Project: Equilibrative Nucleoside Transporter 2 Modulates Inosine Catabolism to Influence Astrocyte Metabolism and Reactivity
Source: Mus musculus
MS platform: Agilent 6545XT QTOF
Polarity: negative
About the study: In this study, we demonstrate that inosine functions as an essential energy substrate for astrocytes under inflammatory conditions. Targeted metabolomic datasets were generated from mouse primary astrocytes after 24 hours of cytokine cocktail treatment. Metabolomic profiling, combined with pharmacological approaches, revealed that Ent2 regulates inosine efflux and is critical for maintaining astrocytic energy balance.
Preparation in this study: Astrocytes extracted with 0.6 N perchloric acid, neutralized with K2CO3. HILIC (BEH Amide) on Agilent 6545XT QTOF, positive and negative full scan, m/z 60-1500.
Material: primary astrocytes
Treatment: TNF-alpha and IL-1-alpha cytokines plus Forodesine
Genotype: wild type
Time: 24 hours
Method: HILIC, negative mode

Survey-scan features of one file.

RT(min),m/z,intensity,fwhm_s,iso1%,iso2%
3.68,567.0,3.6e4,4,7,4
3.68,911.0,2.4e3,4,24,-
3.68,591.0,1.9e3,1,-,-
3.68,993.0,1.6e3,3,-,-
3.68,934.9,1.0e3,5,-,-
3.68,1075.0,7.4e2,3,-,-
3.68,1016.9,6.9e2,4,52,-
3.68,649.0,4.7e4,3,9,4
3.68,731.0,3.1e4,3,11,5
3.68,813.0,1.2e4,3,14,7
3.68,755.0,1.9e3,4,-,-
3.69,387.0,2.5e5,4,5,1
3.69,305.0,2.0e5,4,4,1
3.69,469.0,1.2e5,4,6,1
3.69,551.0,8.6e4,3,8,1
3.69,633.0,7.8e4,3,9,2
3.69,715.0,4.6e4,3,10,2
3.69,797.0,1.4e4,2,12,-
3.69,895.0,4.5e3,3,19,10
3.69,879.0,4.0e3,3,18,-
3.69,977.0,2.8e3,3,22,-
3.69,1059.0,9.4e2,3,31,-
3.69,903.0,8.9e2,2,-,-
3.69,1083.0,5.4e2,3,-,-
3.69,1141.0,5.3e2,2,-,-
3.69,1157.0,4.4e2,2,-,-
3.70,143.0,3.2e3,5,-,-
3.70,575.0,2.7e3,4,14,-
3.70,657.0,2.4e3,3,12,-
3.70,961.0,1.9e3,2,25,-
3.70,739.0,1.8e3,3,-,-
3.70,821.0,1.4e3,2,-,-
3.70,985.0,1.0e3,3,-,-
3.70,1001.0,9.3e2,4,-,-
3.70,1043.0,7.7e2,2,-,-
3.70,1010.0,3.7e2,2,-,-
3.71,411.0,3.7e3,4,-,-
3.71,493.0,2.2e3,4,15,-
3.71,837.0,1.9e3,3,-,-
3.71,673.0,1.8e3,4,21,-
3.71,509.0,1.5e3,4,-,-
3.71,919.0,1.3e3,4,33,-
3.72,345.0,4.1e3,5,-,-
3.72,329.0,3.2e3,5,-,-
3.72,591.0,2.6e3,4,-,-
3.72,427.0,1.8e3,4,-,-
3.72,525.0,1.2e3,5,-,-
3.72,127.0,6.0e2,7,-,-
3.72,607.0,4.2e2,4,-,-
3.73,606.9,1.5e3,3,-,-
3.73,509.0,1.5e3,5,-,-
3.73,786.9,6.3e2,2,-,-
3.73,99.0,2.1e3,7,-,-
3.73,247.0,1.6e3,5,-,-
3.73,427.0,1.4e3,4,-,-
3.73,181.0,1.3e3,6,-,-
3.73,524.9,8.6e2,4,-,-
3.73,443.0,8.3e2,2,-,-
3.73,704.9,5.2e2,2,-,-
3.74,345.0,1.2e3,5,-,-
3.74,622.9,6.7e2,3,-,-
3.74,376.9,4.8e2,6,-,-
3.74,337.0,3.5e2,3,-,-
3.74,159.0,3.5e2,5,-,-
3.74,217.0,3.4e2,11,-,-
3.75,157.0,4.8e3,7,-,-
3.75,442.9,6.8e2,4,-,-
3.75,540.9,4.5e2,5,-,-
3.76,279.0,4.9e2,2,-,-
3.78,119.0,6.1e3,3,-,-
3.78,220.9,4.6e2,41,-,-
3.81,278.9,5.6e2,11,-,-
3.81,318.9,3.5e2,6,-,-
3.83,115.0,4.0e2,4,-,-
3.87,61.0,5.0e2,25,-,-
3.88,117.0,3.4e2,5,-,-
3.95,536.1,4.9e2,4,-,-
3.96,183.0,4.9e2,6,-,-
3.97,167.0,3.4e2,5,-,-
3.97,236.9,4.1e2,20,-,-
3.98,83.0,2.4e3,19,-,-
3.98,198.0,3.8e2,6,-,-
4.00,101.1,3.6e2,5,-,-
4.01,145.1,4.6e3,8,8,-
4.01,85.0,7.9e2,16,-,-
4.02,127.1,8.4e2,8,-,-
4.06,104.0,1.5e3,7,-,-
4.07,74.0,8.4e2,7,-,-
4.11,146.0,6.3e2,10,-,-
4.11,66.0,3.6e2,6,-,-
4.12,242.1,8.6e3,6,10,-
4.12,316.1,4.6e3,7,10,-
4.12,79.0,1.1e3,6,-,-
4.12,171.0,6.2e2,7,-,-
4.13,99.0,5.0e2,6,-,-
4.22,85.0,2.0e4,5,3,8
4.22,129.0,1.4e3,5,-,-
4.26,140.0,4.8e2,7,-,-
4.27,214.0,3.9e3,7,-,-
4.27,536.1,4.9e2,5,-,-
4.30,100.9,7.6e3,99,-,-
4.33,71.0,5.3e2,5,-,-
4.34,99.0,7.0e2,6,-,-
4.35,161.0,2.7e3,6,-,-
4.35,125.0,5.7e2,6,-,-
4.36,179.1,4.5e4,5,5,1
4.36,359.1,8.3e2,6,-,-
4.37,87.0,2.5e3,6,-,-
4.37,239.1,5.4e2,8,-,-
4.37,101.0,3.8e2,3,-,-
4.40,98.9,2.9e4,78,-,-
4.47,73.0,3.2e3,4,-,-
4.47,117.0,6.4e2,5,-,-
4.48,115.0,3.7e2,2,-,-
4.49,459.0,5.7e2,4,-,-
4.50,421.1,1.1e4,4,10,7
4.50,306.1,2.5e3,4,-,-
4.50,88.0,2.3e3,3,-,-
4.50,174.0,2.2e3,3,-,-
4.50,130.1,1.7e3,4,-,-
4.50,147.0,5.7e2,5,-,-
4.50,85.0,5.1e2,7,-,-
4.50,129.0,4.7e2,5,-,-
4.51,419.1,1.1e3,5,-,-
4.51,101.0,3.8e2,3,-,-
4.52,184.0,1.2e3,5,-,-
4.53,168.0,1.0e3,5,-,-
4.54,102.1,2.0e4,4,4,-
4.54,146.0,2.0e4,4,4,-
4.54,128.0,3.7e3,5,-,-
4.59,61.0,3.6e2,3,-,-
4.59,116.9,3.5e2,4,-,-
4.61,307.1,6.0e2,5,-,-
4.65,88.0,6.9e3,4,-,-
4.65,132.0,5.6e3,4,7,-
4.65,170.0,4.5e2,4,-,-
4.67,225.1,1.6e3,6,-,-
4.67,89.0,9.8e2,6,-,-
4.68,133.0,3.2e3,4,-,-
4.68,115.0,2.7e3,5,-,-
4.68,71.0,2.3e3,6,-,-
4.68,73.0,1.6e3,4,-,-
4.71,160.1,5.3e2,3,-,-
4.72,255.2,4.3e2,101,-,-
4.86,386.0,5.7e2,3,-,-
4.87,79.0,2.4e3,4,-,-
4.87,81.0,1.5e3,4,-,-
4.88,434.1,3.4e2,4,-,-
4.91,66.0,4.4e2,26,-,-
4.92,157.0,6.3e2,33,-,-
5.02,346.1,1.5e3,4,-,-
5.05,141.0,1.0e3,25,-,-
5.08,66.0,4.7e2,22,-,-
5.12,662.1,4.9e2,4,-,-
5.12,644.0,4.9e2,3,-,-
5.12,540.0,4.2e2,2,-,-
5.13,606.1,7.6e3,3,12,-
5.14,97.0,5.1e3,3,-,-
5.14,121.0,2.3e3,11,-,-
5.14,190.0,1.4e3,4,-,-
5.14,77.0,1.2e3,7,-,-
5.14,80.0,8.7e2,4,-,-
5.15,146.0,4.5e3,4,9,-
5.15,333.1,1.6e3,3,-,-
5.15,116.9,6.9e2,15,-,-
5.15,165.0,5.8e2,8,-,-
5.21,95.0,1.1e3,48,-,-
5.21,157.0,4.4e2,5,-,-
5.21,154.9,1.4e3,25,-,-
5.21,136.9,4.8e2,20,-,-
5.22,173.0,2.1e3,16,-,-
5.23,77.0,4.5e3,64,-,-
5.23,487.1,4.0e2,2,-,-
5.24,79.0,3.0e3,1,-,-
5.24,197.0,6.7e2,18,-,-
5.26,62.0,4.4e2,21,-,-
5.26,323.0,6.1e3,3,9,-
5.26,232.0,6.0e2,3,-,-
5.26,234.0,3.4e2,3,-,-
5.27,401.0,9.0e2,2,-,-
5.28,79.0,3.4e4,3,-,-
5.28,121.0,2.3e3,9,-,-
5.28,210.0,1.5e3,2,-,-
5.28,248.0,6.5e2,3,-,-
5.29,146.0,5.2e3,5,8,-
5.29,190.0,1.6e3,11,-,-
5.29,524.1,1.1e3,2,-,-
5.31,154.9,1.4e3,6,-,-
5.31,141.0,6.8e2,6,-,-
5.32,85.0,3.5e3,3,-,-
5.32,173.0,1.8e3,6,-,-
5.32,129.0,6.8e2,3,-,-
5.32,136.9,4.6e2,5,-,-
5.34,445.1,1.2e3,3,-,-
5.36,385.0,7.2e2,3,-,-
5.36,347.0,1.6e4,3,9,-
5.36,369.0,5.6e2,3,-,-
5.40,194.9,1.1e3,10,-,-
5.40,176.9,6.0e2,12,-,-
5.43,196.9,8.5e2,12,-,-
